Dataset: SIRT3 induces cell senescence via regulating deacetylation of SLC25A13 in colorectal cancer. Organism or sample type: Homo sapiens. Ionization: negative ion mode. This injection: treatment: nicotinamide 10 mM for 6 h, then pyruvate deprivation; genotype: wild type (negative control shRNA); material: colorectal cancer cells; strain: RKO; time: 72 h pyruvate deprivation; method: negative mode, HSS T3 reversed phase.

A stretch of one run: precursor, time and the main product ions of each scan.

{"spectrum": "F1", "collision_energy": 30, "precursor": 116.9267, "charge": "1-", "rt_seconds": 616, "mass_to_charge": [116.9267,100.9243,99.9239,99.0068,74.0227,73.0277], "int": [100,2,16,1,1,10]}

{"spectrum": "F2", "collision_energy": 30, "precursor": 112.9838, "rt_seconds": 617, "mass_to_charge": [112.9836,106.0608,97.9293,86.0229,85.0279,72.0073,71.0232,71.0122,69.0327,68.9940], "int": [4,1,2,2,10,3,3,2,8,100]}

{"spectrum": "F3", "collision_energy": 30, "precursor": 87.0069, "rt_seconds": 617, "mass_to_charge": [87.0069,79.8818,68.1140,68.1098,59.0120,51.2293], "int": [100,2,10,17,3,2]}

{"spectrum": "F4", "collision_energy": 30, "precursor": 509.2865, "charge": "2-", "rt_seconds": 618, "mass_to_charge": [509.2865,450.2977,449.3130,330.7854,282.2508,281.2475,255.2315,227.0312,224.0679,171.0047,152.9940,78.9572], "int": [60,14,8,1,13,100,1,5,1,2,16,4]}

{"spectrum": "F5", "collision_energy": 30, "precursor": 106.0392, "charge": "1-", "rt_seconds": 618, "mass_to_charge": [106.0392,79.0283,68.0638,66.8915,65.9967,65.0128,64.0175,64.0048], "int": [100,1,5,1,2,24,11,2]}

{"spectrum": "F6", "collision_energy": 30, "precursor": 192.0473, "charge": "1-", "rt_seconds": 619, "mass_to_charge": [192.0475,117.0327,90.9317,75.0083,74.0052,71.9896], "int": [4,1,3,1,100,5]}

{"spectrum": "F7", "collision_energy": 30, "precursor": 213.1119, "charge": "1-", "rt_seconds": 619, "mass_to_charge": [198.1201,197.1167,186.8957,171.1371,157.8614,154.1303,153.1266,125.8712,122.8923,61.9863,59.0117], "int": [8,100,7,3,7,6,76,9,6,3,3]}

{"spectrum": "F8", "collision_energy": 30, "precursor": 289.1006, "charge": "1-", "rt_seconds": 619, "mass_to_charge": [289.1004,193.0503,192.0473,172.0615,171.0580,158.0594,128.0520,75.0085,74.0052,71.9896], "int": [9,5,64,4,76,2,4,2,100,4]}

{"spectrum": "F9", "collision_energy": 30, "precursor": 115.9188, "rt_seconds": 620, "mass_to_charge": [115.9188,100.9236,99.9239,99.0067,98.0228,90.0078,89.0125,74.0228,73.0277,65.0127,59.0120], "int": [100,1,58,3,1,1,1,2,30,1,1]}

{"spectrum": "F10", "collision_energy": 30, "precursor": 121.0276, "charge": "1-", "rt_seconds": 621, "mass_to_charge": [121.0276,108.0198,95.0232,94.0279,79.0282,67.0283,66.0331,65.9967], "int": [100,1,1,17,1,2,1,1]}

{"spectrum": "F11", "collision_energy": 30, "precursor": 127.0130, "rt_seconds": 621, "mass_to_charge": [127.0129,85.0387,84.0437,83.0486,82.0281,71.0321,50.0022], "int": [100,30,28,10,59,8,6]}

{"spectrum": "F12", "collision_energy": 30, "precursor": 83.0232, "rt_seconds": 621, "mass_to_charge": [83.0232,67.9998,66.9574], "int": [100,1,1]}

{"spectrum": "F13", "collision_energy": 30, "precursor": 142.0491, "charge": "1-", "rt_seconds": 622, "mass_to_charge": [142.0492,116.0232,99.0431,71.0120,68.9280], "int": [100,8,17,6,3]}

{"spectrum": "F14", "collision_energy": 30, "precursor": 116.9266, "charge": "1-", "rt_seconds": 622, "mass_to_charge": [116.9267,100.9240,99.9239,74.0228,73.0277], "int": [100,2,15,1,7]}

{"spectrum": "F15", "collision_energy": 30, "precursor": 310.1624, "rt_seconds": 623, "mass_to_charge": [265.1605,264.1570,243.1787,243.1580,242.1749,226.1515,225.1482,224.1648,197.0260,183.0108,181.1576], "int": [10,100,7,2,78,1,13,2,2,3,5]}

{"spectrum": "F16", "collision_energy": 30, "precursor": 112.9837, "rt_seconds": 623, "mass_to_charge": [112.9843,97.9292,86.0228,85.0278,82.9590,72.0071,71.0231,69.0330,68.9939], "int": [4,3,2,9,1,2,6,9,100]}

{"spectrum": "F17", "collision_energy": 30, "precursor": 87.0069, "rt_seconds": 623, "mass_to_charge": [87.0069,67.0429,59.0119], "int": [100,2,2]}

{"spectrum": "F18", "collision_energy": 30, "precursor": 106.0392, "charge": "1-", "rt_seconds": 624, "mass_to_charge": [106.0392,65.9968,65.0127,64.0175,64.0047], "int": [100,2,20,11,2]}

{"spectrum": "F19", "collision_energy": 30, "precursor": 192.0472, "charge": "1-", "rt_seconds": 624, "mass_to_charge": [192.0476,145.8620,117.0325,90.9316,75.0083,74.0051,71.9895], "int": [4,1,1,5,1,100,6]}

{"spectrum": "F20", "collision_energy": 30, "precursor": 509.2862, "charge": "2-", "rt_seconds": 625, "mass_to_charge": [509.2863,450.2976,282.2506,281.2474,245.0424,227.0316,224.0677,171.0049,152.9940,78.9571], "int": [58,12,13,100,2,4,1,1,16,3]}

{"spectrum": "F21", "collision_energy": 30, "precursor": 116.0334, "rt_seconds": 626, "mass_to_charge": [116.0334,100.9240,99.9239,99.0068,98.0228,90.0079,89.0126,88.0387,74.0229,73.0277,72.0436,65.0127,59.0123], "int": [6,2,100,4,1,3,3,2,2,51,2,2,2]}

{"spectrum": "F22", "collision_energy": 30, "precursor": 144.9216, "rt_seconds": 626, "mass_to_charge": [128.0333,127.0383,118.0391,115.9188,102.0542,102.0330,101.0588,99.0796,99.0437,83.0483,81.0325,71.0373,70.0294,65.9968], "int": [5,4,73,52,16,21,98,15,4,100,7,5,4,4]}

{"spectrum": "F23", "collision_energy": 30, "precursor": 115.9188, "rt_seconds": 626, "mass_to_charge": [115.9189,100.9242,99.9239,99.0067,98.0231,90.0080,89.0128,88.0386,74.0228,73.0277,72.0436,59.0121], "int": [100,1,57,1,1,1,1,1,2,23,1,1]}

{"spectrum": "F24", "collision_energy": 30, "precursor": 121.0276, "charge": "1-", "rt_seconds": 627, "mass_to_charge": [121.0276,108.0198,94.0280,93.0327,79.0282,70.0213,67.0283,66.0331,65.9966,61.9865], "int": [100,1,17,1,1,1,1,1,1,1]}

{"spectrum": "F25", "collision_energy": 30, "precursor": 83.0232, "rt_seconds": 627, "mass_to_charge": [83.0232,68.2378,67.9997], "int": [100,2,1]}

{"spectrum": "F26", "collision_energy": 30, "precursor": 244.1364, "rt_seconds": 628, "mass_to_charge": [244.1369,227.1541,197.9045,183.1647,160.8402,127.0857,116.9265,110.0222,99.9242,61.9866], "int": [18,34,51,4,5,19,3,4,4,100]}

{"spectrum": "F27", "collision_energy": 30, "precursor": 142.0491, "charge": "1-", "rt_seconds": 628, "mass_to_charge": [142.0491,116.0235,112.9857,100.0383,99.0430,86.9483,71.0350], "int": [100,6,3,4,13,4,4]}

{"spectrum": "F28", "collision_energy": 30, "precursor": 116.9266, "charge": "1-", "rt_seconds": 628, "mass_to_charge": [116.9266,100.9240,99.9239,99.0068,74.0227,73.0277], "int": [100,2,13,1,1,9]}

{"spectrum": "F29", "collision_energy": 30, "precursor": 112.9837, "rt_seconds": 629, "mass_to_charge": [112.9838,108.0186,97.9295,92.9579,87.9507,87.0266,85.0276,84.9885,72.0073,70.0576,69.0328,68.9940], "int": [3,2,3,2,1,2,8,2,4,1,8,100]}

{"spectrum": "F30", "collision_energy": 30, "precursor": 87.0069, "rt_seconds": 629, "mass_to_charge": [87.0069,64.0293,59.0119,52.9490], "int": [100,2,6,2]}

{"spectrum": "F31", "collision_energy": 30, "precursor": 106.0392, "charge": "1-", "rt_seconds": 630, "mass_to_charge": [106.0392,66.0078,65.9967,65.0127,64.0175], "int": [100,1,2,22,11]}

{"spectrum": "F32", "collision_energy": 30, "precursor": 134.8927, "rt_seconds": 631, "mass_to_charge": [134.8928,108.0439,108.0376,106.0395,99.9238,93.0328,93.0269,92.0236,67.0284,66.0077,65.0126], "int": [100,1,1,1,2,1,1,20,1,1,2]}

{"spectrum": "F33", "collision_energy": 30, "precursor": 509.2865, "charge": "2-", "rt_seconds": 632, "mass_to_charge": [509.2862,450.2977,282.2508,281.2473,255.2318,245.0417,227.0311,224.0680,171.0051,152.9940,78.9572], "int": [56,12,13,100,1,1,5,2,1,19,4]}

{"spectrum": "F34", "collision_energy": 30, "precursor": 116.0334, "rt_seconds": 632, "mass_to_charge": [116.0334,100.9241,99.9239,99.0069,98.0227,90.0077,89.0124,88.0383,74.0229,73.0277,59.0121], "int": [4,4,100,5,1,2,1,1,4,44,1]}

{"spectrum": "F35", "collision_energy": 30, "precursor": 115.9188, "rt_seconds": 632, "mass_to_charge": [115.9189,100.9239,99.9239,99.0066,98.0226,89.0125,74.0228,73.0277,72.0434], "int": [100,1,54,2,1,2,2,23,1]}

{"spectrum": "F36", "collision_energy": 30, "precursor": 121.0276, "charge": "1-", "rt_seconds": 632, "mass_to_charge": [121.0276,108.0200,95.0232,94.0280,93.0327,79.0283,66.0330,65.9966,61.9866], "int": [100,1,1,17,1,1,1,1,1]}

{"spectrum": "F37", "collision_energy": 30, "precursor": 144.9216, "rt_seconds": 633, "mass_to_charge": [137.1302,118.0393,116.9192,115.9190,105.0437,102.0538,102.0329,101.0590,100.9316,99.9235,99.0795,84.9617,84.0517,83.0484,81.0327,71.0363,66.9655], "int": [3,66,8,45,5,5,23,92,7,6,8,4,4,100,7,5,3]}

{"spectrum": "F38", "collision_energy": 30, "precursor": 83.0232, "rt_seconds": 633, "mass_to_charge": [83.0232,68.2386], "int": [100,2]}

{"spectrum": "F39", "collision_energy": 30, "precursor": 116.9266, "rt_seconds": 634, "mass_to_charge": [116.9266,100.9240,99.9239,99.0065,73.0277], "int": [100,2,14,1,6]}

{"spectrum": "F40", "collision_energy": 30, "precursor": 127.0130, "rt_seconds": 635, "mass_to_charge": [127.0128,118.9174,100.0387,85.0389,84.0436,82.0279], "int": [100,7,8,11,12,49]}
